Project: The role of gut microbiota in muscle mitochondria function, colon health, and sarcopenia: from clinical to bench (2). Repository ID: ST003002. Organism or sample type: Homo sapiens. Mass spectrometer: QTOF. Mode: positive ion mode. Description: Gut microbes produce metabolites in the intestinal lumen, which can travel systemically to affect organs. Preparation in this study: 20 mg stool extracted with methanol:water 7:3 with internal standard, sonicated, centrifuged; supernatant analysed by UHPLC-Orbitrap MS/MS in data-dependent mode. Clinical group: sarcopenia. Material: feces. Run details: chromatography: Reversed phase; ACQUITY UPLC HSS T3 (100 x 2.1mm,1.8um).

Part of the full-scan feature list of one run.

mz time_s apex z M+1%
136.1 102 7.4e3 1 5
150.1 102 5.7e3 1 10
268.1 102 3.9e4 1 8
130.1 102 1.0e4 - -
112.1 102 2.6e3 - -
227.1 103 5.2e3 1 11
99.0 103 5.0e4 - -
173.2 103 3.6e4 - -
160.1 103 1.0e4 1 10
262.1 104 4.5e3 1 13
157.0 104 3.7e3 - -
319.1 105 1.1e4 1 9
159.1 105 6.7e3 1 7
191.1 105 4.9e3 1 10
147.0 105 4.3e3 - -
245.1 106 5.7e3 - -
159.0 106 3.7e3 - -
215.0 106 3.1e3 - -
343.2 106 6.9e3 1 15
156.0 106 5.6e3 - -
173.2 107 3.8e5 1 7
86.1 107 2.7e4 1 4
103.1 107 2.7e3 - -
156.1 108 1.3e4 1 9
252.1 108 1.2e4 1 9
136.1 108 6.8e3 1 6
77.0 108 2.5e3 - -
120.1 109 9.8e4 1 5
166.1 109 7.6e4 1 6
103.1 109 8.0e3 1 8
208.1 109 3.7e3 - -
131.0 109 3.3e3 1 15
264.1 109 2.7e3 - -
246.1 111 5.8e4 1 6
269.1 112 5.0e4 1 9
127.0 112 4.0e3 - -
210.1 112 4.0e3 - -
266.1 112 3.3e3 - -
205.1 113 5.1e3 - -
170.1 113 3.2e3 1 9
169.1 113 9.3e3 - -
256.1 113 4.2e3 1 15
227.1 114 4.3e3 1 16
281.1 114 2.4e3 1 21
99.0 115 4.8e4 - -
319.1 116 3.3e4 1 8
282.2 117 4.2e3 - -
266.1 118 4.1e3 - -
122.1 118 2.8e3 - -
101.1 118 2.5e3 - -
208.1 118 1.0e4 - -
288.2 118 5.9e3 1 10
213.1 118 2.6e3 1 13
223.1 120 3.6e3 1 15
208.1 120 4.2e4 1 8
160.1 121 6.1e3 - -
223.1 121 6.2e3 1 9
256.1 121 4.0e3 1 14
100.1 122 8.3e4 1 3
182.1 122 1.9e4 1 6
160.1 122 8.4e3 - -
217.1 122 5.2e3 1 7
195.1 122 3.0e3 - -
313.2 122 2.4e3 - -
220.1 124 6.6e4 1 6
242.1 124 3.3e4 1 7
258.1 124 3.5e3 1 12
283.2 124 3.4e3 1 19
259.2 125 6.6e3 - -
99.0 127 4.6e4 - -
226.1 128 4.0e3 1 9
289.2 128 2.7e3 1 22
295.2 128 2.4e3 1 21
99.0 129 4.5e4 - -
213.1 130 4.3e3 1 17
231.2 131 3.1e3 1 15
99.0 132 4.4e4 - -
173.2 132 3.6e3 1 10
539.2 134 3.2e3 1 22
265.2 135 3.6e3 1 17
280.2 135 4.5e3 1 24
185.1 136 2.4e3 - -
162.1 136 3.0e3 - -
373.3 137 2.8e3 1 16
187.1 137 2.2e5 1 5
209.1 137 9.8e4 1 6
145.1 137 3.5e4 1 6
283.2 137 3.2e4 1 11
395.3 137 1.4e4 1 12
86.1 137 1.4e4 1 5
128.1 137 1.1e4 1 9
225.1 137 2.8e3 - -
275.1 139 3.4e3 - -
222.1 139 9.8e3 1 13
237.2 139 2.6e3 1 19
311.2 139 2.6e3 - -
99.0 140 4.0e4 - -
346.2 140 3.5e3 1 18
230.1 140 3.3e3 - -
295.2 140 3.6e3 1 18
187.2 141 3.3e4 1 8
266.1 141 3.1e3 1 12
99.0 141 4.0e4 - -
270.1 142 6.7e3 1 14
192.1 142 5.0e3 - -
159.0 142 2.6e3 - -
193.1 142 2.4e3 - -
239.1 143 1.6e4 1 8
261.1 143 2.4e4 1 8
188.1 143 6.5e3 1 12
205.1 143 4.5e3 1 14
343.2 145 3.0e3 1 17
171.0 145 2.5e3 - -
200.0 146 1.1e4 - -
154.0 146 7.4e3 1 7
539.2 146 7.3e3 1 16
297.2 146 4.5e3 1 14
202.0 146 2.9e3 - -
99.0 148 3.9e4 - -
187.2 149 5.7e5 1 8
170.2 149 1.4e4 1 10
209.2 149 2.8e3 - -
157.0 149 2.6e3 - -
86.1 150 2.9e4 1 3
103.1 150 2.7e3 - -
222.1 150 5.2e3 - -
271.2 151 3.5e4 1 10
251.1 151 2.2e4 - -
100.1 152 6.4e3 1 4
251.1 152 3.9e4 1 9
325.2 152 2.5e4 1 16
99.0 153 4.0e4 - -
157.0 153 2.5e3 - -
377.2 153 2.5e3 1 20
159.0 153 2.4e3 1 14
228.1 154 8.2e3 1 13
280.1 155 8.7e3 1 15
157.0 156 2.7e3 1 16
295.2 156 4.7e4 1 22
158.1 157 3.9e3 - -
319.1 157 3.6e3 1 12
295.2 157 1.1e5 1 9
271.2 158 4.8e4 1 10
214.1 159 3.4e3 - -
327.2 159 3.0e3 1 15
182.1 159 2.5e3 1 20
305.2 160 3.0e4 1 8
300.2 160 1.6e4 1 10
283.2 160 1.3e4 1 11
321.1 160 2.4e3 1 17
328.1 160 2.6e3 1 14
297.2 161 1.2e4 1 12
99.0 161 3.7e4 - -
145.1 162 5.0e3 - -
201.2 163 5.2e4 1 6
223.1 163 1.3e4 1 8
86.1 163 4.4e3 - -
319.2 165 5.7e3 1 20
114.1 165 3.2e3 - -
99.0 166 3.2e4 - -
174.1 166 2.7e3 - -
234.1 167 1.3e4 1 12
156.1 167 2.8e3 - -
307.2 168 2.9e3 1 20
311.2 169 1.4e4 1 12
310.1 169 4.4e3 1 23
196.1 170 5.4e4 1 6
214.1 170 3.6e3 - -
233.1 170 3.1e4 - -
102.1 170 4.7e3 - -
187.1 170 2.5e3 - -
188.1 171 6.2e3 1 10
309.2 171 3.0e3 - -
221.2 172 1.2e5 1 8
247.1 172 6.4e3 1 15
309.2 172 4.9e3 1 17
86.1 172 2.9e3 - -
204.1 172 2.6e3 1 15
244.1 172 2.5e3 - -
344.2 173 2.3e4 1 10
349.2 173 1.6e4 1 12
327.2 173 4.7e3 - -
365.2 173 2.5e3 - -
297.2 174 3.2e3 - -
99.0 175 3.4e4 - -
335.2 175 1.0e4 1 14
234.1 175 1.0e4 1 15
325.2 175 5.3e3 1 18
234.1 175 1.4e4 1 11
256.1 175 6.6e3 1 9
435.2 176 2.8e3 1 17
233.1 178 3.7e3 - -
266.2 178 3.4e3 1 15
195.1 179 3.2e3 - -
922.0 180 1.5e5 - -
185.1 181 4.9e3 1 9
309.2 181 4.6e3 1 19
241.2 182 1.2e4 1 11
225.1 182 4.3e3 - -
110.1 182 1.1e4 1 6
525.3 184 2.9e3 1 24
99.0 185 2.7e4 - -
388.3 185 2.6e4 1 13
393.2 185 1.3e4 1 13
371.2 185 2.5e3 1 18
180.1 186 3.0e3 1 9
99.0 187 2.9e4 - -
219.1 188 6.9e3 - -
160.1 188 4.0e3 1 15
233.1 188 3.7e3 - -
247.1 188 4.0e3 - -
99.0 189 2.8e4 1 10
405.3 189 2.6e3 1 27
201.2 191 1.1e5 1 9
99.0 191 2.7e4 - -
248.2 191 4.9e3 1 15
342.2 191 3.9e3 1 21
477.2 191 2.8e3 1 17
472.3 191 2.7e3 1 21
184.2 192 2.6e3 - -
302.2 192 3.5e3 - -
275.1 193 2.4e3 1 17
302.2 193 8.4e3 1 14
158.1 194 9.5e3 1 7
349.2 194 2.9e3 1 20
432.3 195 3.4e4 1 13
99.0 195 2.6e4 - -
437.2 195 1.3e4 1 16
215.2 195 1.2e4 1 10
237.2 195 4.0e3 1 13
274.1 196 9.7e3 - -
99.0 196 2.7e4 - -
248.2 197 4.2e3 1 15
227.1 198 7.5e3 1 12
185.1 198 3.5e3 - -
235.2 199 9.1e5 1 13
86.1 199 4.0e4 1 4
257.2 199 3.5e3 - -
99.0 200 2.6e4 - -
516.3 200 5.8e3 1 18
521.3 200 5.5e3 1 17
210.1 201 3.8e3 - -
188.1 202 1.1e4 1 9
170.1 202 9.5e3 1 8
156.1 202 5.0e3 1 11
138.1 202 2.4e3 - -
476.3 203 4.2e4 1 13
481.3 203 1.5e4 1 15
322.2 204 5.3e3 1 22
507.3 205 5.3e3 1 27
560.3 208 1.4e4 1 18
565.3 208 8.7e3 1 17
507.3 209 6.4e3 1 20
922.0 210 1.3e5 - -
520.3 211 5.3e4 1 13
525.3 211 1.6e4 1 17
304.2 212 6.3e3 1 14
267.1 212 4.1e3 1 12
323.2 214 3.3e3 1 15
604.4 215 2.0e4 1 18
609.3 215 9.9e3 1 19
564.4 218 5.3e4 1 15
569.3 218 1.6e4 1 17
585.3 218 2.4e3 1 23
347.2 219 3.0e3 1 16
325.2 220 3.2e3 1 15
170.1 220 2.5e4 1 8
188.1 220 1.7e4 1 8
156.1 220 1.0e4 1 8
138.1 220 6.1e3 - -
375.2 220 4.7e3 1 19
210.1 220 2.8e3 - -
110.1 220 2.5e3 - -
250.2 221 9.2e3 1 15
648.4 221 2.6e4 1 22
653.3 221 1.1e4 1 20
186.1 223 9.7e3 1 8
608.4 224 4.4e4 1 18
613.3 224 1.3e4 1 18
174.1 224 7.3e3 1 9
692.4 227 2.6e4 1 20
697.4 227 9.8e3 1 22
226.1 227 4.1e3 - -
251.2 227 3.2e3 1 16
99.0 229 2.0e4 - -
544.1 229 6.9e3 1 20
652.4 230 3.3e4 1 18
657.4 230 9.4e3 1 20
148.1 230 6.5e3 1 10
208.1 230 3.5e3 - -
230.1 230 2.4e3 1 13
215.2 231 8.8e3 1 15
736.4 232 2.2e4 1 24
741.4 232 8.8e3 1 27
269.1 233 2.7e3 1 14
291.1 233 2.7e3 - -
235.1 234 5.6e3 1 12
257.1 234 5.0e3 1 13
696.4 235 2.3e4 1 21
701.4 235 6.4e3 1 24
235.1 235 4.8e3 1 14
100.1 235 2.4e3 - -
339.2 235 7.7e3 1 14
229.2 236 1.1e4 1 11
251.2 236 4.7e3 1 13
780.5 237 1.5e4 1 23
785.4 237 5.9e3 1 27
370.1 238 3.2e5 1 12
325.2 240 1.4e4 1 14
740.5 240 1.4e4 1 23
347.2 240 8.9e3 1 15
671.3 240 4.3e3 1 31
745.4 240 3.5e3 1 28
182.1 240 4.3e3 1 7
164.1 240 2.4e3 1 12
824.5 242 1.2e4 1 27
829.4 242 4.3e3 1 27
355.2 242 3.6e3 1 15
784.5 244 7.2e3 1 24
562.3 244 3.8e3 1 22
564.8 244 3.2e3 1 21
146.1 245 1.2e4 1 8
130.1 245 2.4e3 - -
868.5 246 6.0e3 1 32
359.2 246 4.5e3 - -
337.2 247 3.3e3 1 21
584.4 247 5.7e3 1 18
584.9 247 2.9e3 - -
243.1 247 2.5e3 1 11
587.3 247 2.5e3 - -
586.8 248 4.6e3 1 18
828.5 248 3.4e3 1 33
182.1 249 3.3e3 - -
383.2 250 9.0e3 1 17
405.2 250 4.4e3 1 17
258.1 250 4.3e3 1 14
787.4 250 3.2e3 1 38
912.5 250 3.1e3 1 39
611.3 251 4.0e4 1 24
606.4 251 6.6e3 1 19
608.8 251 5.3e3 1 22
609.3 251 4.0e3 1 23
606.9 251 3.3e3 - -
628.4 253 7.9e3 1 22
628.9 253 4.3e3 1 11
631.4 253 3.8e3 1 11
630.9 254 6.5e3 1 22
509.3 255 3.1e3 1 28
99.0 256 1.3e4 - -
650.4 256 8.4e3 1 21
652.9 256 7.6e3 1 22
650.9 256 5.0e3 1 11
653.4 256 4.4e3 1 13
694.4 256 2.6e3 - -
218.2 257 1.1e4 1 11
383.2 258 1.7e4 1 15
163.1 258 3.1e3 - -
672.4 258 9.1e3 1 23
672.9 258 5.3e3 1 13
405.2 258 2.6e3 - -
637.3 259 4.9e4 1 26
674.9 259 7.8e3 1 24
675.4 259 4.5e3 1 15
696.9 261 7.7e3 1 27
185.1 261 4.8e4 1 5
694.4 261 9.4e3 1 21
163.1 261 8.6e3 1 8
694.9 261 5.7e3 1 12
697.4 261 4.8e3 1 12
107.1 261 3.2e3 - -
89.1 261 3.0e3 - -
261.1 261 2.5e3 1 16
375.2 262 4.1e3 1 19
353.2 263 2.8e4 1 13
716.4 263 6.4e3 1 25
361.2 263 6.3e3 - -
718.9 263 5.1e3 1 25
716.9 263 3.9e3 1 13
713.4 263 3.3e3 1 32
719.4 264 3.3e3 1 18
262.2 265 2.7e3 1 17
738.4 265 6.6e3 1 26
383.2 265 5.8e3 1 19
470.3 265 5.2e3 1 24
740.9 265 5.0e3 1 29
738.9 265 3.9e3 1 12
281.0 265 3.5e3 1 13
258.1 265 3.1e3 - -
741.4 265 2.9e3 - -
405.2 265 2.8e3 1 24
743.4 266 4.4e3 1 32
361.2 267 2.6e4 1 12
339.2 267 1.2e4 1 13
677.4 267 9.3e3 1 29
136.1 267 2.9e3 1 10
362.2 267 2.7e3 1 18
699.4 267 7.2e4 1 25
182.1 267 1.9e4 1 8
164.1 267 1.0e4 1 8
645.3 267 4.6e3 1 30
